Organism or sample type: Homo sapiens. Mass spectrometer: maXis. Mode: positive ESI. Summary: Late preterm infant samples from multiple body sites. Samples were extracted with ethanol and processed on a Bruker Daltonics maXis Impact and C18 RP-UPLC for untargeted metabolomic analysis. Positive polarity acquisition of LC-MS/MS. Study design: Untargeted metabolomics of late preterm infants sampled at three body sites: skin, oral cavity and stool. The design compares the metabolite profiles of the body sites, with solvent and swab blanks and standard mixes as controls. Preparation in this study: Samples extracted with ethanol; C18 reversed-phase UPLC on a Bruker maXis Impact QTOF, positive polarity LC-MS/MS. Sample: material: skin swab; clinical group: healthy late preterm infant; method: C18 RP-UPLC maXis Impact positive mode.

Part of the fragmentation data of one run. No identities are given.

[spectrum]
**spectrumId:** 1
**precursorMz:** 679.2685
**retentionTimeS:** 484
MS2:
337.113 | 39
338.116 | 11
365.145 | 100
366.149 | 19
677.497 | 34

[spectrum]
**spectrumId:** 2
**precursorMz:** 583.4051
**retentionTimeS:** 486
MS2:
337.111 | 2
483.381 | 2
484.380 | 2
558.027 | 2
580.382 | 3
581.347 | 3
583.405 | 100

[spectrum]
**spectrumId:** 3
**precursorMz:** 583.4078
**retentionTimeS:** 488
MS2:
177.115 | 2
267.168 | 1
337.116 | 3
483.387 | 2
580.375 | 2
580.907 | 2
581.413 | 1
583.406 | 100

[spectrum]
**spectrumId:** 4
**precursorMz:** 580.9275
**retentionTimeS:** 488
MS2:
267.168 | 29
337.110 | 24
483.381 | 52
577.883 | 30
579.369 | 100

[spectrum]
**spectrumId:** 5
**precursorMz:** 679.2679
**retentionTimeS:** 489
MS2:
337.113 | 50
338.116 | 13
365.146 | 100
366.149 | 26
677.499 | 10

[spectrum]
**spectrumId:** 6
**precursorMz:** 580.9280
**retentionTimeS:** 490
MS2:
389.262 | 54
579.357 | 100

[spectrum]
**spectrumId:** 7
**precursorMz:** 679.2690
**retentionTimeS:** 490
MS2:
337.114 | 53
338.117 | 11
365.145 | 100
366.147 | 27

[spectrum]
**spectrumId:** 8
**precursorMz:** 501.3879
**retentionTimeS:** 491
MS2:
149.059 | 2
499.349 | 3
501.388 | 100

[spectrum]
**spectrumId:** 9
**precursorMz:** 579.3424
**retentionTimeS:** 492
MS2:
180.994 | 43
199.005 | 12
216.994 | 8
219.010 | 9
235.006 | 37
244.990 | 23
263.001 | 100
264.005 | 8
319.065 | 14
449.205 | 10

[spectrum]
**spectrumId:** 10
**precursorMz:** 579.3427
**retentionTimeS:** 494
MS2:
162.983 | 9
180.994 | 48
199.004 | 10
219.011 | 10
235.006 | 38
237.058 | 9
244.991 | 20
263.001 | 100
264.005 | 10
319.065 | 14

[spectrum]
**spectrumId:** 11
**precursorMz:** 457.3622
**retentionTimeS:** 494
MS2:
127.042 | 4
199.031 | 13
437.354 | 4
455.357 | 5
457.362 | 100

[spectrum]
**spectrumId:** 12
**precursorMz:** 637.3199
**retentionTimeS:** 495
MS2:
147.120 | 6
337.033 | 23
393.096 | 36
394.100 | 6
525.192 | 30
526.195 | 9
581.257 | 100
582.260 | 28
583.263 | 6
637.320 | 38

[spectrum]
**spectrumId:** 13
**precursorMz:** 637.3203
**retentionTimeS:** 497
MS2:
147.120 | 7
337.032 | 31
393.096 | 40
469.129 | 7
525.193 | 37
526.197 | 8
581.256 | 100
582.260 | 35
583.264 | 7
637.321 | 39

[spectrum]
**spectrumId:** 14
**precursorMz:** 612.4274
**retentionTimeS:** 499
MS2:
180.991 | 2
283.271 | 2
561.250 | 3
609.420 | 4
612.427 | 100

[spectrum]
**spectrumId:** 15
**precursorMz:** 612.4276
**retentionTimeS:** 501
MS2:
269.145 | 1
283.270 | 2
315.102 | 2
389.265 | 1
609.357 | 3
609.423 | 4
610.421 | 2
612.426 | 100

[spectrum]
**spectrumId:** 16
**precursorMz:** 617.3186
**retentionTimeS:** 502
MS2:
269.143 | 33
315.105 | 22
393.980 | 17
413.984 | 17
455.999 | 20
476.002 | 15
477.998 | 27
540.017 | 98
558.029 | 31
617.319 | 100

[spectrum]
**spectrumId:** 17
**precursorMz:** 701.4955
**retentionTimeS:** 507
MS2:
337.112 | 4
365.138 | 5
699.459 | 2
701.495 | 100

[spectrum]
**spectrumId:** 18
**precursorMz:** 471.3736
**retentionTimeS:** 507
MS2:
251.050 | 12
469.342 | 5
469.376 | 9
471.376 | 100

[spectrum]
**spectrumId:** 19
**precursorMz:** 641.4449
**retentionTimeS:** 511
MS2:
305.166 | 5
325.206 | 10
337.108 | 10
639.432 | 6
641.446 | 100

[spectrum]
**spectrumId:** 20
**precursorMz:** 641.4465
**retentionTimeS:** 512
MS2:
325.206 | 6
326.204 | 2
337.112 | 7
639.415 | 3
639.900 | 3
641.447 | 100

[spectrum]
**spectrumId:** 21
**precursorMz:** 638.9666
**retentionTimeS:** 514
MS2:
117.093 | 27
309.285 | 35
325.207 | 92
337.111 | 100
338.110 | 29

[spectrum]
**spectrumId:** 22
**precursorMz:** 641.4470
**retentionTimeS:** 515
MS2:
186.126 | 2
233.177 | 1
305.167 | 1
325.205 | 6
331.216 | 1
337.103 | 2
447.301 | 1
638.433 | 1
639.408 | 2
641.447 | 100

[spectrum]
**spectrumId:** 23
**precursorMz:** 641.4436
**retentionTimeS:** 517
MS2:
175.139 | 1
325.206 | 4
337.108 | 5
338.115 | 1
447.271 | 1
638.444 | 1
639.432 | 2
641.444 | 100

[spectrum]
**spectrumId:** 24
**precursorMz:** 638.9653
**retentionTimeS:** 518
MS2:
117.094 | 29
325.202 | 100
337.075 | 34
337.110 | 45
389.267 | 38
635.459 | 31
637.430 | 80

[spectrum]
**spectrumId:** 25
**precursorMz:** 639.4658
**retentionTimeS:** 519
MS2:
325.204 | 76
337.114 | 100
581.301 | 30
637.351 | 67
637.432 | 36
637.474 | 41

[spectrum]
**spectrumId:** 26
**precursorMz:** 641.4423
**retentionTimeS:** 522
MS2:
267.021 | 5
325.204 | 18
337.114 | 17
639.384 | 9
641.443 | 100

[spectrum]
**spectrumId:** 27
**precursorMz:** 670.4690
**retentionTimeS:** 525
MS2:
117.092 | 2
175.136 | 1
365.146 | 1
667.411 | 5
667.467 | 2
667.523 | 3
668.418 | 2
670.467 | 100

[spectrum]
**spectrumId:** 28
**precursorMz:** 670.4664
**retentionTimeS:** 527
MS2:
117.094 | 2
175.137 | 2
337.111 | 1
365.143 | 2
447.308 | 1
505.347 | 1
667.420 | 2
667.523 | 1
668.402 | 1
670.467 | 100

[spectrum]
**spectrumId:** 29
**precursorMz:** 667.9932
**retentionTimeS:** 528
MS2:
175.138 | 66
337.111 | 44
365.138 | 72
447.305 | 85
505.334 | 49
563.386 | 53
621.421 | 52
665.428 | 78
665.488 | 100
666.396 | 62

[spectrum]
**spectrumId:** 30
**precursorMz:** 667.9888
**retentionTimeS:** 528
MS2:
117.092 | 72
175.135 | 73
233.186 | 81
325.205 | 92
365.145 | 60
447.298 | 100
563.378 | 70
656.981 | 74
664.471 | 84
665.417 | 73

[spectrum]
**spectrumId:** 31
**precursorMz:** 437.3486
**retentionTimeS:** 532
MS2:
109.104 | 2
119.088 | 1
121.100 | 2
133.099 | 1
149.136 | 1
191.181 | 1
215.153 | 1
419.341 | 4
420.351 | 2
437.349 | 100

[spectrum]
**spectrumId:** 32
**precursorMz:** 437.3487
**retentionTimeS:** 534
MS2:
149.098 | 4
173.138 | 3
179.147 | 4
189.166 | 6
233.194 | 7
235.173 | 6
287.242 | 7
419.340 | 5
423.367 | 5
437.349 | 100

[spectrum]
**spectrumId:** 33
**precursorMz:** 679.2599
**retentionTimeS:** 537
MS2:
337.110 | 55
338.113 | 13
365.142 | 100
366.145 | 19

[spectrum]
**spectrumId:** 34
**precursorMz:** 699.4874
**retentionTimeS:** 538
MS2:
115.075 | 1
157.130 | 1
175.137 | 1
389.261 | 1
447.294 | 1
459.338 | 1
505.337 | 1
697.479 | 1
699.486 | 100

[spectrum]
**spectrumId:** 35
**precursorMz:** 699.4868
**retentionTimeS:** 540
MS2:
115.076 | 1
117.094 | 2
175.136 | 1
337.111 | 1
389.258 | 1
447.296 | 1
563.380 | 1
621.425 | 1
679.462 | 1
699.486 | 100

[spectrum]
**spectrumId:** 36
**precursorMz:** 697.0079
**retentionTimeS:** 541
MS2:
117.093 | 87
233.180 | 57
389.254 | 67
447.300 | 85
505.348 | 83
563.378 | 48
621.437 | 54
693.460 | 100
694.472 | 94
695.474 | 65

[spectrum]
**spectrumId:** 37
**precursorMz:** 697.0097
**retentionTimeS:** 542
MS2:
117.094 | 69
337.111 | 54
384.329 | 62
389.259 | 70
401.360 | 71
447.302 | 58
505.344 | 94
563.383 | 59
693.464 | 100
694.468 | 78

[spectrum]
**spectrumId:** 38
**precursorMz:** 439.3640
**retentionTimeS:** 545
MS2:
109.102 | 5
135.118 | 4
137.134 | 6
149.134 | 7
175.149 | 4
177.134 | 4
189.167 | 5
233.194 | 6
437.347 | 4
439.363 | 100

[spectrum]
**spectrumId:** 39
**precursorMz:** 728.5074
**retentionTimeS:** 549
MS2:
447.297 | 3
505.346 | 2
621.432 | 2
724.969 | 2
725.503 | 17
725.841 | 24
726.173 | 9
726.504 | 9
726.840 | 2
728.507 | 100

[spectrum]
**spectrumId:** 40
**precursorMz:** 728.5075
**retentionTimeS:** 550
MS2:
389.260 | 1
505.336 | 1
563.386 | 2
679.480 | 1
725.506 | 8
725.839 | 13
726.171 | 8
726.504 | 2
726.849 | 2
728.507 | 100

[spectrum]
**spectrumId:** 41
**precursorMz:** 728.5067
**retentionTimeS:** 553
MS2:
117.092 | 1
337.111 | 2
389.263 | 1
447.300 | 2
563.380 | 2
725.504 | 6
725.837 | 7
726.176 | 6
726.502 | 2
728.507 | 100

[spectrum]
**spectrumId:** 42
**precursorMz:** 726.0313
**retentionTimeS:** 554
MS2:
117.092 | 37
157.106 | 27
175.135 | 26
186.129 | 40
337.108 | 100
389.247 | 31
447.297 | 39
505.337 | 46
621.424 | 26
723.415 | 36

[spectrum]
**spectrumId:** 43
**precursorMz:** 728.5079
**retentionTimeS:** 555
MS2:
175.133 | 1
337.107 | 2
389.258 | 1
505.348 | 1
725.505 | 7
725.839 | 12
726.175 | 7
726.507 | 6
726.841 | 2
728.507 | 100

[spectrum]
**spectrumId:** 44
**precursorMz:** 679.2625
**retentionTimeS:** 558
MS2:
337.110 | 38
338.112 | 7
365.142 | 100
366.145 | 14

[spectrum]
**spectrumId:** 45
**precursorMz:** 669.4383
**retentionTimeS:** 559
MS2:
337.112 | 5
365.142 | 9
646.437 | 6
667.418 | 21
669.439 | 100

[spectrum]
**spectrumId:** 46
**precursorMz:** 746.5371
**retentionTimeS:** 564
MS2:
117.092 | 60
175.135 | 57
186.127 | 37
389.256 | 94
447.300 | 100
505.340 | 99
563.384 | 89
621.426 | 70
679.470 | 58
737.511 | 57

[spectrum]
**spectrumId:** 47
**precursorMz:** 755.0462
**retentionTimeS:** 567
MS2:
115.077 | 100
117.094 | 53
157.106 | 71
331.215 | 52
389.251 | 68
447.298 | 47
505.341 | 66
621.430 | 45
679.466 | 54
737.520 | 66

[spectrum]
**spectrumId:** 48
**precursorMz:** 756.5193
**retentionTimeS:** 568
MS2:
175.135 | 4
185.117 | 3
186.128 | 4
389.254 | 5
447.295 | 5
505.318 | 3
563.383 | 3
621.429 | 3
679.468 | 4
756.521 | 100

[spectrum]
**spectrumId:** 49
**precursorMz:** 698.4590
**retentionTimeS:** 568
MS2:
384.328 | 6
401.363 | 4
402.369 | 4
675.451 | 4
675.956 | 5
676.480 | 4
698.458 | 100

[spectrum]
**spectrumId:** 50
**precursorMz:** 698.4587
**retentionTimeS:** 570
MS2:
337.110 | 12
384.325 | 8
665.616 | 7
675.463 | 7
675.962 | 12
695.490 | 6
698.455 | 100

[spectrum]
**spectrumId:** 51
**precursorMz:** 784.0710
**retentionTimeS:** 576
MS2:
117.092 | 100
233.177 | 36
389.253 | 48
447.298 | 69
505.343 | 44
563.386 | 53
621.424 | 51
679.465 | 59
725.516 | 35
737.508 | 34

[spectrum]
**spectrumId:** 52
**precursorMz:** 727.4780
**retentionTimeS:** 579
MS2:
108.085 | 10
117.092 | 11
137.109 | 6
175.133 | 12
389.258 | 5
704.462 | 6
704.983 | 6
725.504 | 38
725.838 | 54
727.480 | 100

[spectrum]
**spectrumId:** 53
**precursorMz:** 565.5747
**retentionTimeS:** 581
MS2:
281.300 | 17
282.282 | 100
283.287 | 16
299.311 | 28
309.335 | 22
310.313 | 96
311.316 | 21
327.341 | 24
563.377 | 10
565.569 | 17

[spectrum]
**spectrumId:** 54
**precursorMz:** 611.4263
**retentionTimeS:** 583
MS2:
423.368 | 12
611.429 | 100

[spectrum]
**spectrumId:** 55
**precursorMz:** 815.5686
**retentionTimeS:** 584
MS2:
117.093 | 2
175.134 | 4
186.126 | 2
337.112 | 3
447.309 | 2
467.317 | 1
505.333 | 2
815.570 | 100

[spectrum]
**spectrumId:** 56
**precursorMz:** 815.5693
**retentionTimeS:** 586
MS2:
117.090 | 2
175.137 | 1
186.128 | 2
331.221 | 1
447.298 | 2
505.344 | 1
563.384 | 1
621.430 | 2
679.476 | 2
815.569 | 100

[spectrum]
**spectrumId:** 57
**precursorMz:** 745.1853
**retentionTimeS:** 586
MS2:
417.255 | 6
475.288 | 6
496.326 | 5
649.420 | 7
745.186 | 100

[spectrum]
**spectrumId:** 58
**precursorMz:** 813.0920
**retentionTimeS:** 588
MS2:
157.106 | 30
186.126 | 37
215.148 | 28
337.111 | 100
389.250 | 31
447.296 | 58
505.333 | 56
563.384 | 49
679.466 | 45
737.524 | 33

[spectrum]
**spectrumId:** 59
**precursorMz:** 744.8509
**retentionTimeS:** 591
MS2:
117.091 | 7
350.245 | 6
409.270 | 11
621.423 | 9
744.850 | 100

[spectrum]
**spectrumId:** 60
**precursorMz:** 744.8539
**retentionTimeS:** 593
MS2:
337.101 | 6
467.310 | 10
737.510 | 6
744.849 | 100
